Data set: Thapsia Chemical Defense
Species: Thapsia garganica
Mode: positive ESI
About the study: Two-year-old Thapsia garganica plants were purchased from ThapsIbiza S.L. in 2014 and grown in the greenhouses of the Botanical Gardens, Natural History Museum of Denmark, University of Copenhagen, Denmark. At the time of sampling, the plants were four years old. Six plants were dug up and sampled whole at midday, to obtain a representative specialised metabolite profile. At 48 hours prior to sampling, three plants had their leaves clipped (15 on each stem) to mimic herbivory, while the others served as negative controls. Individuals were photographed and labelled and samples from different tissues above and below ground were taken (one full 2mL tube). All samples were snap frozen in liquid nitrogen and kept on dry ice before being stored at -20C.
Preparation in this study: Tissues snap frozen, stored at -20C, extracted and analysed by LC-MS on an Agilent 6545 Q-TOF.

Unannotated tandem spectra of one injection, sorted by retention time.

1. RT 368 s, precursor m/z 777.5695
73.046	0.088
147.065	0.046
149.042	0.013
185.094	0.009
189.088	0.018
191.081	0.010
207.033	0.041
223.064	0.129
265.015	0.013
266.999	0.107
280.955	0.011
281.050	0.258
281.720	0.011
324.988	0.019
326.967	0.020
341.017	0.217
355.070	0.296
355.141	0.011
355.305	0.016
429.090	0.052
431.140	0.019
499.150	0.015
633.360	0.012
677.976	0.010
741.553	0.010
777.569	1.000

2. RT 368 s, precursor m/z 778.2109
98.059	0.038
223.064	0.368
225.043	0.073
266.999	0.055
281.052	0.303
297.084	0.184
298.080	0.037
355.071	0.386
356.069	0.050
371.102	1.000
372.100	0.043
429.089	0.616
445.120	0.137
521.116	0.045

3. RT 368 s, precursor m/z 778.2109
60.043	0.039
73.047	0.390
133.014	0.039
147.065	0.139
147.117	0.087
149.044	0.039
150.047	0.051
176.059	0.049
207.031	0.175
223.064	0.695
267.000	0.387
267.999	0.038
281.051	0.712
326.237	0.039
341.017	0.833
342.017	0.090
355.070	1.000
356.067	0.044
371.105	0.035
400.983	0.049
429.089	0.220
674.390	0.041

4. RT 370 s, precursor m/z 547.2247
179.002	0.031
193.017	0.042
223.064	0.964
224.062	0.036
233.139	0.327
249.078	0.033
251.149	0.032
253.020	0.042
281.050	0.048
297.083	0.131
307.158	1.000
309.082	0.101
323.096	0.097
341.021	0.034
355.071	0.293
356.067	0.057
365.146	0.039
371.102	0.490
381.177	0.601
382.174	0.055
439.169	0.047
455.195	0.058
529.212	0.101

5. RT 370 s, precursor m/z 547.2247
73.046	0.093
121.013	0.062
177.076	0.074
193.017	0.219
207.033	0.202
208.032	0.035
223.063	0.938
224.064	0.046
233.139	0.260
235.063	0.045
237.145	0.033
253.020	0.220
266.998	0.158
267.035	0.287
281.051	0.266
297.083	0.037
307.157	1.000
308.159	0.051
309.082	0.209
323.095	0.122
341.015	0.041
355.071	0.512
365.144	0.048
371.098	0.099
381.176	0.112
397.099	0.034
439.165	0.043

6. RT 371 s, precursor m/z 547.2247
73.047	0.115
177.075	0.030
193.017	0.187
207.032	0.065
223.064	0.843
233.138	0.090
234.138	0.076
235.063	0.041
236.049	0.031
249.078	0.043
252.980	0.037
253.020	0.047
266.999	0.093
267.035	0.286
281.051	0.261
282.052	0.031
297.078	0.050
307.158	1.000
308.165	0.031
309.084	0.157
323.101	0.031
355.070	0.425
371.101	0.057
381.178	0.073
383.098	0.067
397.116	0.062
515.351	0.031
517.332	0.035

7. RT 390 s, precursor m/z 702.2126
45.032	0.043
73.047	1.000
73.089	0.031
147.064	0.138
207.033	0.222
221.084	0.039
223.063	0.091
266.019	0.031
266.999	0.760
267.998	0.037
281.051	0.358
341.018	0.583
342.015	0.031
355.069	0.625
684.480	0.034

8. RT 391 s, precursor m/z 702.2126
55.055	0.035
73.046	1.000
89.061	0.036
147.066	0.131
207.030	0.168
222.993	0.033
223.063	0.352
265.020	0.087
266.999	0.672
281.051	0.731
326.960	0.038
339.037	0.040
341.019	0.665
342.017	0.044
355.070	0.615

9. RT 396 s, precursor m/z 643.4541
89.058	0.009
109.093	0.085
109.132	0.008
122.104	0.061
218.879	0.010
227.129	0.025
245.084	0.024
313.273	0.048
331.185	0.243
331.381	0.009
332.003	0.069
387.208	0.146
387.298	0.105
387.366	0.009
463.330	0.081
557.345	0.028
575.413	0.107
575.445	0.047
575.494	0.008
643.454	1.000

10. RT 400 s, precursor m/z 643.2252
225.066	0.007
384.178	0.009
586.363	0.014
639.478	0.007
640.554	0.009
643.226	1.000

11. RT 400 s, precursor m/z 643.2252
45.034	0.452
104.060	0.270
104.080	0.038
131.998	0.094
132.173	0.039
135.879	0.140
225.059	0.192
271.998	0.137
331.190	0.083
333.133	0.033
335.933	0.129
371.217	0.075
387.212	0.446
387.307	0.014
398.940	0.060
467.377	0.047
643.230	1.000

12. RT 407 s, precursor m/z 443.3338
47.999	0.032
225.144	0.060
261.130	0.149
443.337	1.000

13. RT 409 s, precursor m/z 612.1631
223.064	0.370
281.053	0.519
281.132	0.030
297.052	0.049
297.083	1.000
297.167	0.054
298.080	0.155
299.059	0.415
355.072	0.660
355.141	0.034
361.279	0.053
371.098	0.232
372.031	0.042
373.077	0.069
373.096	0.035
508.465	0.063
577.131	0.107
579.099	0.131
595.138	0.127
595.614	0.057
596.150	0.057
609.156	0.034
609.574	0.038
612.164	0.616

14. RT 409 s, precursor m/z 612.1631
60.045	0.158
73.046	0.420
191.854	0.038
207.033	0.646
223.065	0.157
265.017	0.152
266.998	1.000
267.060	0.068
267.998	0.041
281.051	0.968
281.098	0.053
339.046	0.060
341.017	0.041
355.069	0.282

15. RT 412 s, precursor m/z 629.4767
266.166	0.114
266.218	0.012
266.230	0.016
286.225	0.014
334.347	0.011
335.122	0.064
353.217	0.080
353.249	0.017
416.248	0.057
529.307	0.060
625.719	0.047
626.468	0.008
627.137	0.014
629.476	1.000

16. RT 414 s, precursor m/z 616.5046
60.045	0.512
102.091	1.000
102.129	0.043
102.966	0.031
186.223	0.131
515.415	0.040
516.419	0.035

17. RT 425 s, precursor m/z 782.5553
60.043	1.000
60.074	0.037
102.091	0.155
123.114	0.115
173.096	0.046
267.266	0.038
353.382	0.073
453.165	0.063
490.037	0.129
545.833	0.047

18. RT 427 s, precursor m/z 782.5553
60.045	0.335
101.072	0.129
102.092	1.000
782.555	0.854

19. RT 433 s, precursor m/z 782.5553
59.059	0.033
60.044	0.471
101.069	0.137
102.091	1.000
103.093	0.079
681.465	0.035
682.480	0.035
782.555	0.957

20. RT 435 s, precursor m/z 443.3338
47.999	0.062
249.799	0.129
330.259	0.021
373.979	0.122
443.327	1.000

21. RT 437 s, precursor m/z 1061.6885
101.070	0.350
102.090	0.505
243.046	0.181
377.184	0.225
614.239	0.131
727.365	0.127
780.504	0.178
783.462	0.248
808.518	0.242
865.534	0.127
867.531	0.169
868.558	0.217
879.363	0.288
935.591	0.201
936.587	0.272
963.612	0.272
973.625	0.416
973.689	0.194
975.620	0.629
987.657	0.172
1015.650	0.753
1016.651	0.172
1028.591	0.196
1032.654	0.151
1043.519	0.144
1043.682	0.208
1044.672	0.353
1061.688	1.000

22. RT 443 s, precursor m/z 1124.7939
60.044	0.545
101.072	0.121
102.091	0.908
102.143	0.040
239.180	0.034
560.841	0.036
1124.793	1.000

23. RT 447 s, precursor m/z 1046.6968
88.077	0.028
277.141	0.051
336.261	0.110
634.332	0.030
751.730	0.012
768.482	0.041
782.453	0.024
802.621	0.010
802.709	0.020
1014.464	0.080
1039.725	0.008
1039.903	0.037
1042.980	0.009
1043.304	0.012
1046.694	1.000

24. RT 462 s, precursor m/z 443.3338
201.792	0.006
443.333	1.000

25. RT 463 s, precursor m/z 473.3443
305.156	0.057
473.345	1.000

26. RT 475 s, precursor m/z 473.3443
261.131	0.107
473.343	1.000

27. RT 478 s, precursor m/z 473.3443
473.348	1.000
473.404	0.033
473.462	0.017
473.508	0.018
473.539	0.032
473.711	0.042
473.754	0.023
473.781	0.011

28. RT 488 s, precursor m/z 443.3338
406.078	0.027
443.336	1.000

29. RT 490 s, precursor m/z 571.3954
386.974	0.010
526.206	0.008
568.667	0.007
571.398	1.000

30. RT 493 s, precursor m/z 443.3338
330.061	0.130
430.742	0.196
441.816	0.039
443.338	1.000

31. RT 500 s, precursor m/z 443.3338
82.019	0.034
88.073	0.029
235.008	0.015
443.337	1.000

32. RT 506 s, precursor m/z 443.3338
137.931	0.051
137.955	0.011
137.967	0.011
163.834	0.019
233.116	0.198
233.157	0.011
233.754	0.009
281.295	0.055
423.975	0.017
443.337	1.000

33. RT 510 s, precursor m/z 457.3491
147.155	0.035
457.351	1.000

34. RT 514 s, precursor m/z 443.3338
181.788	0.309
443.330	1.000

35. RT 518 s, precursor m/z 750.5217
60.044	0.133
88.075	1.000
750.525	0.399

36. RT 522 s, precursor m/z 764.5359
60.044	0.424
101.071	0.062
102.091	1.000
764.538	0.427

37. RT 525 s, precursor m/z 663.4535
57.068	0.125
327.076	0.197
383.140	0.361
439.203	0.720
439.760	0.037
495.267	1.000
495.688	0.030
495.959	0.032
496.013	0.033
496.271	0.122
551.328	0.276

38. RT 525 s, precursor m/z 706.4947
551.324	0.036
607.396	0.072
663.455	1.000
663.582	0.063
663.994	0.033
664.455	0.076
706.494	0.415

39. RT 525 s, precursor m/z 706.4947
103.053	0.033
383.142	0.065
439.202	0.151
495.265	1.000
496.272	0.051
551.328	0.327
552.331	0.046
607.393	0.095

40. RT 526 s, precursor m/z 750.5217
60.044	0.103
88.076	1.000
88.120	0.045
750.522	0.480

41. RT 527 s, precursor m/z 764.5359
60.044	0.368
101.071	0.079
102.091	1.000
764.537	0.378

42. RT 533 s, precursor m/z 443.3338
261.130	0.177
443.330	1.000

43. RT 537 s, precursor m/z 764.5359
60.044	0.428
102.091	1.000
281.250	0.044
423.306	0.045
588.342	0.041
598.500	0.041
705.493	0.035
721.432	0.043
764.538	0.537

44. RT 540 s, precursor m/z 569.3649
45.033	0.314
93.030	1.000
199.050	0.251
242.844	0.157
267.117	0.460
268.138	0.061
358.151	0.037
407.282	0.689
507.360	0.924
507.435	0.037
507.482	0.055

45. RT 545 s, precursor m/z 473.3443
121.985	0.150
389.965	0.067
473.348	1.000

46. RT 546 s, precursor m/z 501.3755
156.980	0.059
444.942	0.038
501.380	1.000

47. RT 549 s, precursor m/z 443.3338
441.181	0.061
443.335	1.000

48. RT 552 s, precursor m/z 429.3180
149.094	0.293
159.122	0.116
260.092	0.248
340.368	0.248
343.728	0.302
429.322	1.000

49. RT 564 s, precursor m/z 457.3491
135.117	0.445
135.149	0.043
135.175	0.036
181.855	0.046
254.869	0.022
261.130	0.144
454.887	0.043
457.353	1.000

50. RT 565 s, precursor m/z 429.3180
149.095	0.141
429.318	1.000

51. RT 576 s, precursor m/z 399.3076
134.303	0.606
142.088	1.000

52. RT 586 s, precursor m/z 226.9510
104.759	1.000
